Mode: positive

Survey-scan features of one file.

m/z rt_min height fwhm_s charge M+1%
215.125 16.08 3.6e1 7 - -
384.345 16.08 3.5e1 6 - -
680.689 16.08 3.3e1 4 - -
547.482 16.09 1.3e2 5 - -
559.476 16.09 1.3e2 3 - -
501.405 16.09 1.1e2 6 - -
616.457 16.09 9.4e1 5 - -
500.397 16.09 7.9e1 6 - -
555.430 16.09 7.7e1 5 - -
716.562 16.09 6.0e1 5 - -
395.331 16.09 5.5e1 2 - -
489.390 16.10 1.5e2 4 - -
436.369 16.10 1.1e2 12 - -
478.420 16.10 1.1e2 5 - -
616.573 16.10 1.1e2 10 - -
533.380 16.10 1.0e2 4 - -
681.440 16.10 9.2e1 7 - -
541.437 16.10 8.8e1 3 - -
652.653 16.10 8.6e1 13 - -
663.639 16.10 5.3e1 4 - -
291.249 16.10 4.7e1 5 - -
702.680 16.10 3.5e1 6 - -
530.440 16.11 1.2e2 8 - -
650.633 16.11 1.0e2 4 - -
664.645 16.11 8.6e1 6 - -
672.526 16.11 7.1e1 5 - -
575.413 16.11 6.5e1 4 - -
141.983 16.11 5.1e1 6 - -
373.246 16.11 4.3e1 4 - -
540.542 16.12 1.5e2 3 1 52
558.487 16.12 1.1e2 4 - -
790.584 16.12 5.9e1 15 - -
472.370 16.12 5.0e1 4 - -
567.550 16.13 1.3e2 8 - -
451.385 16.13 1.3e2 8 - -
379.301 16.13 1.2e2 17 - -
581.573 16.13 1.1e2 5 - -
411.358 16.13 1.1e2 3 - -
497.464 16.13 9.7e1 5 - -
570.593 16.13 4.4e1 8 - -
525.508 16.13 1.2e2 8 - -
648.621 16.13 1.1e2 4 - -
443.332 16.13 1.1e2 5 - -
569.449 16.13 8.8e1 4 - -
516.426 16.13 8.8e1 4 - -
540.423 16.13 7.4e1 9 - -
375.260 16.13 6.2e1 4 - -
747.574 16.13 5.7e1 4 - -
661.636 16.13 4.7e1 4 - -
605.558 16.14 1.2e2 15 - -
613.511 16.14 1.1e2 12 - -
450.391 16.14 9.9e1 8 - -
488.384 16.14 9.1e1 6 - -
456.444 16.14 6.4e1 5 - -
470.465 16.14 5.9e1 4 - -
371.276 16.14 5.7e1 4 - -
341.280 16.14 5.5e1 3 - -
485.378 16.15 1.4e2 31 - -
588.540 16.15 1.3e2 3 - -
467.420 16.15 1.0e2 7 - -
624.639 16.15 7.8e1 7 - -
635.611 16.15 7.5e1 5 - -
676.651 16.15 6.5e1 5 - -
381.324 16.15 4.4e1 4 - -
610.167 16.15 3.6e1 3 - -
571.461 16.16 1.4e2 3 - -
615.495 16.16 1.4e2 5 - -
565.533 16.16 1.3e2 9 - -
599.493 16.16 1.2e2 22 - -
501.399 16.16 1.2e2 23 - -
642.558 16.16 1.1e2 7 - -
569.572 16.16 7.1e1 11 - -
542.552 16.16 5.9e1 14 - -
663.460 16.16 5.5e1 6 - -
744.564 16.16 4.2e1 8 - -
243.884 16.16 4.1e1 7 - -
718.531 16.16 3.9e1 4 - -
622.606 16.17 1.5e2 17 - -
533.460 16.17 1.4e2 10 - -
459.350 16.17 1.4e2 19 - -
549.502 16.17 1.4e2 6 - -
553.539 16.17 9.8e1 4 - -
699.592 16.17 6.7e1 5 - -
658.623 16.17 6.5e1 5 - -
689.526 16.17 4.9e1 5 - -
424.358 16.18 1.5e2 21 - -
480.434 16.18 1.4e2 24 - -
571.468 16.18 1.4e2 7 - -
452.390 16.18 1.2e2 6 - -
495.451 16.18 1.2e2 13 - -
377.287 16.18 1.1e2 13 - -
499.388 16.18 1.1e2 23 - -
553.417 16.18 9.2e1 4 - -
486.385 16.18 8.2e1 10 - -
568.440 16.18 6.7e1 4 - -
623.620 16.18 6.7e1 8 - -
420.341 16.18 5.8e1 6 - -
463.381 16.18 1.3e2 5 - -
466.415 16.18 1.2e2 7 - -
515.417 16.18 1.2e2 12 - -
585.479 16.18 1.2e2 11 - -
397.338 16.18 8.8e1 26 - -
659.518 16.18 8.7e1 6 - -
641.525 16.18 8.1e1 5 - -
488.398 16.18 8.0e1 4 - -
355.294 16.18 8.0e1 3 - -
586.437 16.18 7.6e1 4 - -
408.353 16.18 7.3e1 4 - -
378.307 16.18 5.7e1 7 - -
491.416 16.19 1.4e2 15 - -
525.499 16.19 1.3e2 10 - -
636.623 16.19 1.2e2 6 - -
357.256 16.19 1.2e2 22 - -
583.487 16.19 8.8e1 6 - -
581.463 16.19 7.5e1 9 - -
674.647 16.19 6.5e1 4 - -
645.492 16.19 6.1e1 8 - -
758.598 16.19 5.1e1 8 - -
607.486 16.19 4.9e1 6 - -
637.639 16.19 4.7e1 6 - -
559.467 16.20 1.4e2 6 - -
557.454 16.20 1.3e2 17 - -
567.543 16.20 1.2e2 9 - -
478.423 16.20 1.1e2 5 - -
380.318 16.20 1.0e2 11 - -
664.646 16.20 9.1e1 4 - -
353.283 16.20 8.9e1 33 - -
609.604 16.20 7.4e1 8 - -
341.275 16.20 5.4e1 7 - -
432.344 16.20 4.7e1 2 - -
385.343 16.20 3.7e1 6 - -
498.397 16.21 1.5e2 9 - -
503.412 16.21 1.5e2 23 - -
421.343 16.21 1.4e2 82 - -
620.599 16.21 1.3e2 11 - -
610.598 16.21 1.3e2 5 - -
492.431 16.21 1.2e2 12 - -
558.485 16.21 1.1e2 7 - -
446.339 16.21 8.9e1 7 - -
394.336 16.21 8.1e1 4 - -
565.432 16.21 6.4e1 5 - -
751.517 16.21 4.1e1 5 - -
322.290 16.21 4.0e1 11 - -
433.343 16.22 1.4e2 59 - -
396.330 16.22 1.4e2 12 - -
493.432 16.22 1.4e2 16 - -
463.388 16.22 1.3e2 18 - -
547.481 16.22 1.2e2 11 - -
481.435 16.22 1.1e2 14 - -
518.448 16.22 1.1e2 15 - -
610.608 16.22 9.8e1 10 - -
476.399 16.22 9.7e1 31 - -
497.470 16.22 9.7e1 5 - -
516.426 16.22 9.6e1 5 - -
363.269 16.22 8.3e1 4 - -
474.375 16.22 8.0e1 8 - -
393.306 16.22 7.9e1 6 - -
408.348 16.22 7.7e1 10 - -
368.307 16.22 6.5e1 8 - -
381.315 16.22 6.4e1 3 - -
527.531 16.22 6.3e1 21 - -
790.584 16.22 6.2e1 3 - -
413.280 16.22 6.1e1 5 - -
760.560 16.22 3.6e1 6 - -
557.447 16.23 1.2e2 8 - -
367.298 16.23 1.1e2 26 - -
411.352 16.23 1.1e2 6 - -
319.293 16.23 9.6e1 6 - -
338.338 16.23 6.2e1 14 - -
284.287 16.23 5.2e1 4 - -
500.503 16.23 5.2e1 9 - -
383.316 16.23 4.3e1 4 - -
486.491 16.23 4.2e1 6 - -
618.583 16.24 1.5e2 13 - -
377.286 16.24 1.3e2 12 - -
511.483 16.24 1.2e2 13 - -
443.332 16.24 1.1e2 5 - -
530.439 16.24 1.1e2 4 - -
555.445 16.24 8.5e1 5 - -
698.591 16.24 7.1e1 5 - -
102.086 16.24 6.7e1 6 - -
352.297 16.24 6.2e1 11 - -
392.307 16.24 6.1e1 6 - -
375.262 16.24 5.6e1 2 - -
725.598 16.24 5.2e1 5 - -
542.432 16.24 1.5e2 9 - -
591.543 16.24 1.2e2 9 - -
632.590 16.24 1.2e2 10 - -
616.561 16.24 1.2e2 8 - -
490.413 16.24 9.4e1 5 - -
627.516 16.24 8.8e1 10 - -
511.490 16.24 8.6e1 4 - -
619.451 16.24 7.3e1 6 - -
413.372 16.24 6.6e1 18 - -
637.634 16.24 5.0e1 5 - -
428.398 16.24 4.7e1 5 - -
545.457 16.25 1.5e2 12 - -
532.465 16.25 1.4e2 7 - -
579.549 16.25 1.2e2 4 - -
541.433 16.25 1.1e2 25 - -
597.485 16.25 1.0e2 3 - -
450.383 16.25 1.0e2 26 - -
607.574 16.25 9.5e1 4 - -
555.434 16.25 8.7e1 3 - -
657.535 16.25 8.2e1 6 - -
595.592 16.25 6.7e1 8 - -
291.248 16.25 6.1e1 18 - -
653.525 16.25 5.9e1 5 - -
696.605 16.25 4.9e1 5 - -
102.090 16.25 4.7e1 26 - -
661.503 16.25 4.7e1 9 - -
656.555 16.26 1.2e2 4 - -
544.461 16.26 1.2e2 33 - -
619.569 16.26 9.6e1 4 - -
471.364 16.26 9.6e1 4 - -
419.327 16.26 9.1e1 13 - -
655.545 16.26 7.9e1 10 - -
497.372 16.26 5.7e1 5 - -
541.544 16.26 5.6e1 10 - -
343.290 16.26 3.2e1 3 - -
678.251 16.26 3.2e1 8 - -
479.416 16.27 1.4e2 7 - -
603.521 16.27 1.3e2 3 - -
582.575 16.27 1.2e2 6 - -
598.520 16.27 1.2e2 5 - -
642.550 16.27 1.1e2 5 - -
502.407 16.27 8.7e1 10 - -
563.508 16.28 1.3e2 6 - -
499.397 16.28 1.2e2 6 - -
558.477 16.28 1.2e2 12 - -
439.387 16.28 1.1e2 6 - -
486.390 16.28 7.3e1 4 - -
395.329 16.28 5.9e1 7 - -
371.277 16.28 5.6e1 5 - -
398.354 16.28 5.1e1 5 - -
182.962 16.28 4.5e1 5 - -
499.496 16.28 4.4e1 15 - -
284.291 16.28 3.8e1 4 - -
424.364 16.29 1.4e2 4 - -
537.508 16.29 1.2e2 4 - -
636.623 16.29 1.1e2 6 - -
397.329 16.29 8.0e1 5 - -
678.663 16.29 7.6e1 7 - -
470.459 16.29 7.1e1 9 - -
313.231 16.29 7.0e1 9 - -
658.619 16.29 5.7e1 5 - -
517.431 16.29 1.5e2 44 - -
507.445 16.29 1.4e2 6 - -
646.606 16.29 1.2e2 20 - -
422.358 16.29 1.0e2 23 - -
467.419 16.29 1.0e2 3 - -
662.631 16.29 9.3e1 5 - -
355.290 16.29 8.7e1 14 - -
431.328 16.29 8.5e1 31 - -
664.656 16.29 7.9e1 7 - -
642.203 16.29 7.5e1 4 - -
582.467 16.29 5.2e1 5 - -
622.607 16.30 1.3e2 11 - -
434.359 16.30 8.4e1 20 - -
363.274 16.30 7.9e1 7 - -
621.595 16.30 7.5e1 3 - -
554.433 16.30 6.9e1 5 - -
371.103 16.30 6.7e1 4 - -
653.543 16.30 6.3e1 5 - -
217.103 16.30 6.1e1 8 - -
500.498 16.30 4.7e1 3 - -
745.587 16.30 3.8e1 10 - -
608.595 16.31 1.4e2 6 - -
496.467 16.31 1.3e2 9 - -
506.453 16.31 1.2e2 7 - -
526.517 16.31 1.1e2 6 - -
585.480 16.31 9.6e1 4 - -
630.190 16.31 9.6e1 5 1 50
500.394 16.31 6.6e1 10 - -
740.627 16.31 6.3e1 4 - -
442.349 16.31 4.1e1 3 - -
442.416 16.31 4.0e1 4 - -
494.447 16.32 1.4e2 4 - -
492.438 16.32 1.3e2 11 - -
641.530 16.32 9.6e1 14 - -
703.544 16.32 8.4e1 5 - -
513.511 16.32 5.3e1 9 - -
398.361 16.32 5.1e1 14 - -
688.659 16.32 5.0e1 8 - -
704.528 16.32 4.8e1 4 - -
141.984 16.32 3.3e1 4 - -
546.488 16.33 1.2e2 7 - -
501.403 16.33 1.2e2 5 - -
513.397 16.33 1.2e2 5 - -
702.530 16.33 1.1e2 5 - -
616.571 16.33 1.1e2 5 - -
415.297 16.33 9.9e1 16 - -
273.163 16.33 8.7e1 33 - -
575.515 16.33 8.7e1 6 - -
540.433 16.33 7.7e1 9 - -
964.710 16.33 7.1e1 7 - -
620.487 16.33 5.1e1 5 - -
969.678 16.33 5.1e1 4 - -
697.433 16.34 1.4e2 5 - -
527.424 16.34 1.3e2 24 - -
495.448 16.34 1.3e2 13 - -
354.281 16.34 8.6e1 11 - -
595.491 16.34 8.5e1 3 - -
698.603 16.34 8.3e1 6 - -
474.371 16.34 7.2e1 3 - -
678.683 16.34 5.1e1 4 - -
542.561 16.34 4.4e1 3 - -
215.123 16.34 3.6e1 15 - -
587.481 16.35 1.3e2 5 - -
357.258 16.35 1.2e2 7 - -
579.550 16.35 1.2e2 8 - -
355.292 16.35 7.9e1 33 - -
575.420 16.35 7.1e1 4 - -
686.618 16.35 6.5e1 3 - -
747.563 16.35 6.4e1 10 - -
470.360 16.35 5.3e1 3 - -
432.338 16.35 4.2e1 10 - -
416.307 16.35 3.7e1 13 - -
556.445 16.35 1.5e2 20 - -
477.399 16.35 1.5e2 25 - -
519.444 16.35 1.4e2 9 - -
513.407 16.35 1.4e2 9 - -
515.415 16.35 1.2e2 9 - -
530.440 16.35 1.1e2 8 - -
563.520 16.35 1.1e2 4 - -
625.513 16.35 9.5e1 5 - -
469.432 16.35 8.5e1 10 - -
389.280 16.35 8.2e1 41 - -
355.289 16.35 8.0e1 6 - -
146.980 16.35 7.9e1 45 - -
672.631 16.35 6.3e1 7 - -
660.485 16.35 5.9e1 5 - -
103.956 16.35 5.2e1 50 - -
749.557 16.35 4.6e1 4 - -
182.958 16.35 3.7e1 4 - -
574.516 16.36 1.4e2 3 - -
621.582 16.36 1.1e2 5 - -
656.552 16.36 1.1e2 4 - -
429.310 16.36 8.3e1 9 - -
671.562 16.36 7.9e1 3 - -
472.364 16.36 5.4e1 7 - -
723.595 16.36 5.3e1 7 - -
382.329 16.36 5.0e1 9 - -
586.486 16.37 1.5e2 10 - -
509.466 16.37 1.3e2 7 - -
459.355 16.37 1.3e2 3 - -
633.557 16.37 1.3e2 9 - -
603.527 16.37 1.2e2 4 - -
555.451 16.37 1.1e2 4 - -
612.522 16.37 9.5e1 3 - -
627.522 16.37 9.0e1 6 - -
426.386 16.37 8.4e1 22 - -
567.438 16.37 7.7e1 5 - -
934.704 16.37 4.6e1 4 1 91
186.978 16.37 3.9e1 5 - -
534.488 16.38 1.5e2 3 - -
424.362 16.38 1.4e2 8 - -
425.368 16.38 1.3e2 36 - -
466.409 16.38 1.2e2 9 - -
494.458 16.38 1.2e2 6 - -
366.308 16.38 1.1e2 50 - -
504.426 16.38 1.0e2 31 - -
514.415 16.38 7.6e1 8 - -
621.405 16.38 4.2e1 3 - -
467.401 16.39 1.5e2 5 - -
452.397 16.39 1.3e2 6 - -
920.674 16.39 1.3e2 7 - -
542.424 16.39 1.3e2 8 - -
605.562 16.39 1.2e2 4 - -
469.346 16.39 1.0e2 6 - -
504.435 16.39 1.0e2 9 - -
462.386 16.39 1.0e2 35 - -
511.489 16.39 9.2e1 6 - -
511.397 16.39 8.6e1 5 - -
470.454 16.39 6.9e1 4 - -
630.466 16.39 6.8e1 4 - -
385.281 16.39 5.8e1 4 - -
674.498 16.39 5.7e1 4 - -
696.587 16.39 5.0e1 4 - -
382.334 16.39 4.7e1 7 - -
486.492 16.39 3.6e1 4 - -
479.412 16.40 1.5e2 5 - -
523.483 16.40 1.4e2 10 - -
481.425 16.40 1.3e2 4 - -
565.535 16.40 1.3e2 7 - -
377.292 16.40 1.1e2 6 - -
411.353 16.40 1.1e2 13 - -
478.417 16.40 1.1e2 12 - -
642.532 16.40 1.1e2 4 - -
746.555 16.40 8.9e1 23 - -
577.535 16.40 8.6e1 2 - -
393.317 16.40 8.1e1 3 - -
363.277 16.40 6.8e1 7 - -
678.671 16.40 5.6e1 4 - -
484.484 16.40 5.4e1 6 - -
351.263 16.40 3.8e1 4 - -
543.438 16.40 1.5e2 8 - -
593.564 16.40 1.3e2 17 - -
563.506 16.40 1.3e2 3 - -
540.436 16.40 9.4e1 4 - -
